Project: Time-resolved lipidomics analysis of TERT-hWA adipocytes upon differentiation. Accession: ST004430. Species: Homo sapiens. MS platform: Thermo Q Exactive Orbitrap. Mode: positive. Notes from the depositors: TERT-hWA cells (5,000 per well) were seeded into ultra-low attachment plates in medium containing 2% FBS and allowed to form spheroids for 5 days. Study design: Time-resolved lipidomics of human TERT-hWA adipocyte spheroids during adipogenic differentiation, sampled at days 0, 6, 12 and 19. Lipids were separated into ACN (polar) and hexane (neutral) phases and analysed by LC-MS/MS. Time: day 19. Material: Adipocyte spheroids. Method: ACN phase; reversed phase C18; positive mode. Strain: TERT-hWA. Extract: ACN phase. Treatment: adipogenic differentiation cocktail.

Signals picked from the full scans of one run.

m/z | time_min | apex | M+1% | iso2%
367.2102 | 25.28 | 5.2e4 | - | -
427.2462 | 25.28 | 4.9e4 | - | -
413.3229 | 25.28 | 4.8e4 | - | -
276.1448 | 25.28 | 4.8e4 | - | -
268.1993 | 25.32 | 5.2e4 | - | -
604.7909 | 25.32 | 5.1e4 | - | -
289.9320 | 25.37 | 4.9e4 | - | -
638.6573 | 25.37 | 4.3e4 | - | -
702.5374 | 25.41 | 7.0e4 | - | -
536.8036 | 25.46 | 5.7e4 | - | -
457.3504 | 25.46 | 4.7e4 | - | -
257.2114 | 25.46 | 4.6e4 | - | -
463.1316 | 25.50 | 5.4e4 | - | -
281.2110 | 25.55 | 5.2e4 | - | -
346.0322 | 25.55 | 4.9e4 | - | -
276.2619 | 25.55 | 4.9e4 | - | -
311.2949 | 25.55 | 4.7e4 | - | -
379.2532 | 25.59 | 5.9e4 | - | -
659.5143 | 25.59 | 5.4e4 | - | -
334.3319 | 25.59 | 5.3e4 | - | -
316.2122 | 25.59 | 4.7e4 | - | -
672.7788 | 25.59 | 4.4e4 | - | -
300.1139 | 25.63 | 5.7e4 | - | -
470.8126 | 25.68 | 6.1e4 | - | -
563.8224 | 25.68 | 5.2e4 | - | -
384.3476 | 25.68 | 4.5e4 | - | -
421.8890 | 25.68 | 4.4e4 | - | -
324.2750 | 25.72 | 1.5e5 | - | -
306.2427 | 25.72 | 6.7e4 | - | -
329.2306 | 25.72 | 5.7e4 | - | -
263.1633 | 25.72 | 5.1e4 | - | -
560.4237 | 25.72 | 4.9e4 | - | -
387.1363 | 25.72 | 4.7e4 | - | -
357.2040 | 25.77 | 5.9e4 | - | -
369.2977 | 25.77 | 5.2e4 | - | -
708.5133 | 25.77 | 5.1e4 | - | -
680.8674 | 25.81 | 6.3e4 | - | -
628.1938 | 25.81 | 4.7e4 | - | -
307.1521 | 25.90 | 5.3e4 | - | -
323.1824 | 25.90 | 4.6e4 | - | -
638.6573 | 25.94 | 5.7e4 | - | -
312.3629 | 25.94 | 5.1e4 | - | -
300.2538 | 25.94 | 4.7e4 | - | -
478.9277 | 25.99 | 5.4e4 | - | -
555.4668 | 26.03 | 5.0e4 | - | -
348.2022 | 26.08 | 4.7e4 | - | -
391.3114 | 26.08 | 4.3e4 | - | -
463.1317 | 26.12 | 6.5e4 | - | -
327.3821 | 26.17 | 5.8e4 | - | -
670.8384 | 26.17 | 5.7e4 | - | -
267.2688 | 26.17 | 5.5e4 | - | -
460.3064 | 26.17 | 5.0e4 | - | -
355.2820 | 26.21 | 7.7e4 | - | -
271.0332 | 26.21 | 5.0e4 | - | -
362.2272 | 26.25 | 4.2e4 | - | -
286.2745 | 26.39 | 4.5e4 | - | -
402.3583 | 26.48 | 6.2e4 | - | -
631.8099 | 26.61 | 4.9e4 | - | -
307.3043 | 26.65 | 5.4e4 | - | -
672.5266 | 26.70 | 5.8e4 | - | -
497.3982 | 26.70 | 5.5e4 | - | -
287.1478 | 26.70 | 4.9e4 | - | -
493.4451 | 26.70 | 4.6e4 | - | -
285.2427 | 26.74 | 8.4e4 | - | -
362.2273 | 26.74 | 6.9e4 | - | -
688.2011 | 26.74 | 6.2e4 | - | -
429.8439 | 26.74 | 5.2e4 | - | -
833.2426 | 26.74 | 5.0e4 | - | -
328.2485 | 26.79 | 5.4e4 | - | -
638.6573 | 26.83 | 5.3e4 | - | -
409.9183 | 26.83 | 5.1e4 | - | -
363.1720 | 26.88 | 1.8e5 | - | -
309.2840 | 26.88 | 6.6e4 | - | -
367.2105 | 26.88 | 5.1e4 | - | -
400.8282 | 26.92 | 8.0e4 | - | -
277.1781 | 26.92 | 7.8e4 | - | -
418.2440 | 26.92 | 5.3e4 | - | -
628.1941 | 26.96 | 6.5e4 | - | -
257.1903 | 27.01 | 1.5e5 | - | -
321.2058 | 27.01 | 7.6e4 | - | -
388.8596 | 27.01 | 6.6e4 | - | -
538.1464 | 27.01 | 6.3e4 | - | -
555.4665 | 27.01 | 6.2e4 | - | -
355.1734 | 27.01 | 5.6e4 | - | -
346.0321 | 27.01 | 5.1e4 | - | -
281.2111 | 27.01 | 5.0e4 | - | -
278.1603 | 27.01 | 4.7e4 | - | -
257.1750 | 27.05 | 6.7e4 | - | -
353.2303 | 27.05 | 5.5e4 | - | -
389.1124 | 27.05 | 5.3e4 | - | -
299.1849 | 27.05 | 4.8e4 | - | -
376.2335 | 27.10 | 9.1e4 | - | -
560.4240 | 27.10 | 5.1e4 | - | -
475.4156 | 27.14 | 1.8e5 | - | -
450.3585 | 27.14 | 1.5e5 | - | -
362.2168 | 27.14 | 1.3e5 | - | -
265.1421 | 27.14 | 9.8e4 | - | -
389.2688 | 27.14 | 6.2e4 | - | -
322.2955 | 27.14 | 6.1e4 | - | -
267.2688 | 27.14 | 6.0e4 | - | -
567.5746 | 27.14 | 5.5e4 | - | -
257.2114 | 27.14 | 5.4e4 | - | -
284.2222 | 27.14 | 5.3e4 | - | -
276.2620 | 27.14 | 5.0e4 | - | -
338.3419 | 27.14 | 4.7e4 | - | -
403.2333 | 27.18 | 1.8e5 | - | -
422.3270 | 27.18 | 1.8e5 | - | -
256.2639 | 27.18 | 1.3e5 | - | -
562.5207 | 27.18 | 8.5e4 | - | -
371.1015 | 27.18 | 7.3e4 | - | -
330.2642 | 27.18 | 6.1e4 | - | -
367.2102 | 27.18 | 6.0e4 | - | -
460.3064 | 27.18 | 5.8e4 | - | -
363.3112 | 27.18 | 5.2e4 | - | -
339.2890 | 27.18 | 4.7e4 | - | -
330.9003 | 27.23 | 1.8e5 | - | -
374.3270 | 27.23 | 7.5e4 | - | -
524.8348 | 27.23 | 6.2e4 | - | -
555.1776 | 27.23 | 6.0e4 | - | -
400.8847 | 27.23 | 5.9e4 | - | -
289.1776 | 27.23 | 5.7e4 | - | -
319.2248 | 27.27 | 1.8e5 | - | -
334.1864 | 27.27 | 1.5e5 | - | -
335.2216 | 27.27 | 1.5e5 | - | -
289.9319 | 27.27 | 1.4e5 | - | -
269.1750 | 27.27 | 1.3e5 | - | -
313.2740 | 27.27 | 1.1e5 | - | -
303.2898 | 27.27 | 8.8e4 | - | -
272.2589 | 27.27 | 7.0e4 | - | -
352.2340 | 27.27 | 6.0e4 | - | -
292.1758 | 27.27 | 5.7e4 | - | -
330.1913 | 27.27 | 5.1e4 | - | -
265.1802 | 27.32 | 1.1e5 | - | -
377.2691 | 27.32 | 6.7e4 | - | -
258.2069 | 27.32 | 4.9e4 | - | -
332.2068 | 27.36 | 1.3e5 | - | -
411.1729 | 27.36 | 1.3e5 | - | -
290.1961 | 27.36 | 6.7e4 | - | -
364.1754 | 27.36 | 5.4e4 | - | -
315.2534 | 27.40 | 1.6e5 | - | -
356.2795 | 27.40 | 1.5e5 | - | -
378.2129 | 27.40 | 1.5e5 | - | -
304.1759 | 27.40 | 1.2e5 | - | -
665.4615 | 27.40 | 6.7e4 | - | -
279.1944 | 27.40 | 5.8e4 | - | -
280.1757 | 27.40 | 5.8e4 | - | -
334.2952 | 27.40 | 5.7e4 | - | -
585.4769 | 27.40 | 5.3e4 | - | -
314.2693 | 27.45 | 1.7e5 | - | -
300.2022 | 27.45 | 1.5e5 | - | -
300.1811 | 27.45 | 6.5e4 | - | -
594.6026 | 27.45 | 6.0e4 | - | -
520.4375 | 27.45 | 4.8e4 | - | -
374.2177 | 27.45 | 4.5e4 | - | -
493.4092 | 27.49 | 1.8e5 | - | -
370.1291 | 27.49 | 1.6e5 | - | -
326.2690 | 27.49 | 1.1e5 | - | -
251.1636 | 27.49 | 1.1e5 | - | -
330.1702 | 27.49 | 8.0e4 | - | -
407.2796 | 27.49 | 7.1e4 | - | -
353.1940 | 27.49 | 6.8e4 | - | -
277.2161 | 27.49 | 6.4e4 | - | -
339.1784 | 27.54 | 6.0e4 | - | -
306.2642 | 27.54 | 5.9e4 | - | -
334.8373 | 27.54 | 5.6e4 | - | -
291.1942 | 27.54 | 5.4e4 | - | -
546.3439 | 27.58 | 1.5e5 | - | -
284.2668 | 27.58 | 1.1e5 | - | -
256.1626 | 27.58 | 5.7e4 | - | -
363.3111 | 27.58 | 4.7e4 | - | -
295.2270 | 27.62 | 1.0e5 | - | -
347.8905 | 27.62 | 8.9e4 | - | -
616.8162 | 27.62 | 5.5e4 | - | -
333.3002 | 27.67 | 1.1e5 | - | -
276.1447 | 27.67 | 6.8e4 | - | -
476.4191 | 27.67 | 6.3e4 | - | -
455.3140 | 27.67 | 5.8e4 | - | -
277.1417 | 27.71 | 1.3e5 | - | -
260.1941 | 27.71 | 9.9e4 | - | -
276.1810 | 27.71 | 7.6e4 | - | -
495.8346 | 27.71 | 7.2e4 | - | -
261.2429 | 27.76 | 1.3e5 | - | -
392.2288 | 27.76 | 8.0e4 | - | -
524.8345 | 27.76 | 7.0e4 | - | -
359.8593 | 27.76 | 6.7e4 | - | -
291.8718 | 27.76 | 6.5e4 | - | -
384.3474 | 27.76 | 5.8e4 | - | -
387.1362 | 27.76 | 5.7e4 | - | -
265.2167 | 27.80 | 1.9e5 | - | -
336.2021 | 27.80 | 1.3e5 | - | -
479.3937 | 27.80 | 1.1e5 | - | -
478.1790 | 27.80 | 9.8e4 | - | -
268.1757 | 27.80 | 8.3e4 | - | -
377.3269 | 27.80 | 8.2e4 | - | -
538.1641 | 27.80 | 8.2e4 | - | -
322.8687 | 27.80 | 7.4e4 | - | -
493.4452 | 27.80 | 7.3e4 | - | -
276.2619 | 27.80 | 5.5e4 | - | -
278.1603 | 27.80 | 5.1e4 | - | -
302.1592 | 27.80 | 4.7e4 | - | -
